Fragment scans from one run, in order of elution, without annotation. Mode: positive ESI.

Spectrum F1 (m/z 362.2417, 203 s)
strong (>30%): 362.240
weak (<5%): 339.220

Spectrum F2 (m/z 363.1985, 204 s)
strong (>30%): 363.199
medium (5-30%): 362.240

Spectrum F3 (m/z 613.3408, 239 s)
strong (>30%): 613.339
medium (5-30%): 303.055

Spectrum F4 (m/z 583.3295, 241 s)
strong (>30%): 583.330
weak (<5%): 581.297

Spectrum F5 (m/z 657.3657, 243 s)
strong (>30%): 657.365

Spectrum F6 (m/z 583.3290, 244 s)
strong (>30%): 583.329

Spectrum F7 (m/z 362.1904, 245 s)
strong (>30%): 362.189
medium (5-30%): 209.051 227.060

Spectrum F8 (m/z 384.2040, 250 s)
strong (>30%): 384.201
medium (5-30%): 233.074 381.694

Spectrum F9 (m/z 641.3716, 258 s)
strong (>30%): 641.371

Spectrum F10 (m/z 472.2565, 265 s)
strong (>30%): 472.255
medium (5-30%): 221.136 469.743
weak (<5%): 133.085 144.076

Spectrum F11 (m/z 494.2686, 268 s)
strong (>30%): 494.268
medium (5-30%): 133.082 177.111
weak (<5%): 144.076 178.116 491.251 491.761 492.259

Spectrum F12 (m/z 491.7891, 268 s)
strong (>30%): 133.084 144.075 166.088 177.110 469.247

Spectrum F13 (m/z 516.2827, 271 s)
strong (>30%): 516.282
medium (5-30%): 144.075 513.278 513.778
weak (<5%): 177.110

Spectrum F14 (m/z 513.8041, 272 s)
strong (>30%): 133.086 144.076 166.087 177.109 491.269

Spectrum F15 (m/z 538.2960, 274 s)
strong (>30%): 538.295
medium (5-30%): 133.086 177.113 535.281
weak (<5%): 175.100 221.133 535.786

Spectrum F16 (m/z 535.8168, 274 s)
strong (>30%): 133.086 144.076 166.093 210.116 265.163 513.267

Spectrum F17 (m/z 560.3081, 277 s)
strong (>30%): 560.306
medium (5-30%): 133.086 144.076 557.809
weak (<5%): 177.114

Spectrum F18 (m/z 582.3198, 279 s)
strong (>30%): 582.322
medium (5-30%): 144.076 166.090 177.112 579.816
weak (<5%): 133.085 579.315

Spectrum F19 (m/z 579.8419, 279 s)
strong (>30%): 133.086 144.077 166.090 177.109

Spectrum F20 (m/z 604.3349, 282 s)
strong (>30%): 604.335
medium (5-30%): 166.089 177.112 601.818
weak (<5%): 144.075 601.331

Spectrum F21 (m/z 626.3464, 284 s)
strong (>30%): 626.345
medium (5-30%): 144.076 177.112 188.105
weak (<5%): 133.088 210.118 623.829

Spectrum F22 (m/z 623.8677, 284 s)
strong (>30%): 133.085 144.075 166.091 177.114 210.111 221.137

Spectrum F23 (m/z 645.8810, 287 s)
strong (>30%): 133.088 144.078 166.090 177.111

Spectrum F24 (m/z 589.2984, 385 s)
strong (>30%): 589.296
medium (5-30%): 146.060

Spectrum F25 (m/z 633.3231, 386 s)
strong (>30%): 633.321
weak (<5%): 177.109

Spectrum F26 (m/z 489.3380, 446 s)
strong (>30%): 489.337
medium (5-30%): 426.137

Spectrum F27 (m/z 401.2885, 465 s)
strong (>30%): 296.295 401.288
medium (5-30%): 297.298
weak (<5%): 239.236 298.300 399.177

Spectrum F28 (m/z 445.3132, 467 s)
strong (>30%): 445.312
medium (5-30%): 443.202
weak (<5%): 142.937 363.252

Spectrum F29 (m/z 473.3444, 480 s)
strong (>30%): 473.344
medium (5-30%): 155.034 183.067 369.129

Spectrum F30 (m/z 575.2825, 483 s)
strong (>30%): 575.283
medium (5-30%): 455.330
weak (<5%): 177.109 456.340

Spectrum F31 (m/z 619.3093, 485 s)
strong (>30%): 619.308
medium (5-30%): 499.357
weak (<5%): 500.361 515.360 539.349

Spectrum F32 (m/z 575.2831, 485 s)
strong (>30%): 575.282
medium (5-30%): 133.086 177.111 455.329

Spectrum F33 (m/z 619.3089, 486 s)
strong (>30%): 619.308
medium (5-30%): 499.357
weak (<5%): 177.110 500.367 617.357

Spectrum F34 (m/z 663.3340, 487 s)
strong (>30%): 663.334
medium (5-30%): 543.387
weak (<5%): 133.089 544.390 561.398 583.367 661.394 661.463

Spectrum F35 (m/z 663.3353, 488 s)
strong (>30%): 663.336
medium (5-30%): 543.385
weak (<5%): 544.383 562.404 563.397

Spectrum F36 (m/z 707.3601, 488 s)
strong (>30%): 707.362
medium (5-30%): 587.408
weak (<5%): 605.428 607.426

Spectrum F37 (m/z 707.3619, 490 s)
strong (>30%): 707.361
medium (5-30%): 587.413
weak (<5%): 133.086 227.199 605.419 606.437 607.428 608.433 705.426

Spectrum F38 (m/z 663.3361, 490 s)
strong (>30%): 663.335
weak (<5%): 133.086 177.111 543.387

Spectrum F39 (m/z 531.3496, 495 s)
strong (>30%): 531.349
weak (<5%): 331.170 529.373 529.819

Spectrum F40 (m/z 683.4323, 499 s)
strong (>30%): 683.430
weak (<5%): 605.424

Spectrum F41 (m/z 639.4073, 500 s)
strong (>30%): 639.408
weak (<5%): 554.299

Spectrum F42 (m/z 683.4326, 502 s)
strong (>30%): 683.434

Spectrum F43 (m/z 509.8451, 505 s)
strong (>30%): 507.329 508.332
weak (<5%): 133.083 155.067 166.089 177.116 333.191 381.186 433.192

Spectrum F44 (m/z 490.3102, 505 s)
strong (>30%): 490.309
medium (5-30%): 133.084 144.076 166.091 177.115 221.135 289.160 377.216 399.272 487.354 488.364

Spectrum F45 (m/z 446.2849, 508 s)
strong (>30%): 446.285
medium (5-30%): 133.086 333.193 377.219 443.332 444.332

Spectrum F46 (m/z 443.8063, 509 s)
strong (>30%): 133.084 177.111 289.164 437.234

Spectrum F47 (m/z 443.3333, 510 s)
strong (>30%): 443.333
medium (5-30%): 441.320

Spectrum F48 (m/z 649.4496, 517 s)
strong (>30%): 649.448

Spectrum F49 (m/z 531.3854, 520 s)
strong (>30%): 531.384
weak (<5%): 473.343

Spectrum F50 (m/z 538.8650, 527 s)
strong (>30%): 133.085 144.076 177.113 340.322 421.245
medium (5-30%): 166.089 188.100 221.142

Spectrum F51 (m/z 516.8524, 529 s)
strong (>30%): 133.086 144.077 177.111 188.101 289.166 333.189 375.215 377.218 385.263 421.243

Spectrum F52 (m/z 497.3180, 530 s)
strong (>30%): 497.319
medium (5-30%): 133.085 144.078 177.111 333.187 427.207
weak (<5%): 377.214 419.227 494.814

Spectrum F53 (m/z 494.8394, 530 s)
strong (>30%): 133.086 144.076 166.088 175.098 177.112 188.105 221.139 289.162 331.178 333.191 375.198 377.210 378.224 427.208 481.270

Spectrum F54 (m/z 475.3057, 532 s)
strong (>30%): 473.344 475.304
medium (5-30%): 133.084 289.165 333.184 377.211 419.212 472.796
weak (<5%): 144.078 166.088 177.111 331.166

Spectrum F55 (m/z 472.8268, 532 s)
strong (>30%): 133.088 144.077 166.089 177.111 282.273 289.162 331.176 333.187 377.211 437.238 471.232

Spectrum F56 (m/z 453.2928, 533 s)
strong (>30%): 453.291
medium (5-30%): 133.086 177.109 369.294 370.299 371.299 419.214 437.234 450.785

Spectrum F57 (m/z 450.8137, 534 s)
strong (>30%): 369.297 370.300
medium (5-30%): 133.085 144.075 371.301
weak (<5%): 177.112 289.160 333.184

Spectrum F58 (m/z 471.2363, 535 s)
strong (>30%): 471.237
medium (5-30%): 142.937 177.109 391.280
weak (<5%): 133.085

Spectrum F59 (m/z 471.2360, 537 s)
strong (>30%): 471.234
medium (5-30%): 142.937 351.290 391.277

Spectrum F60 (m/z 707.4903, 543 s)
strong (>30%): 707.491

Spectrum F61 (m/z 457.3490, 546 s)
strong (>30%): 308.294 457.348
medium (5-30%): 309.295 310.303

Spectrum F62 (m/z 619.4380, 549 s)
strong (>30%): 619.436
weak (<5%): 617.405

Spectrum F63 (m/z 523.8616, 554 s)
strong (>30%): 133.086 166.088 177.112 221.135
medium (5-30%): 117.090 144.075 289.166 377.212

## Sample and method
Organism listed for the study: Homo sapiens
Mass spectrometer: maXis
Run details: material: child mattress dust; health: no asthma
Project: Mattress Dust
Tags: asthma
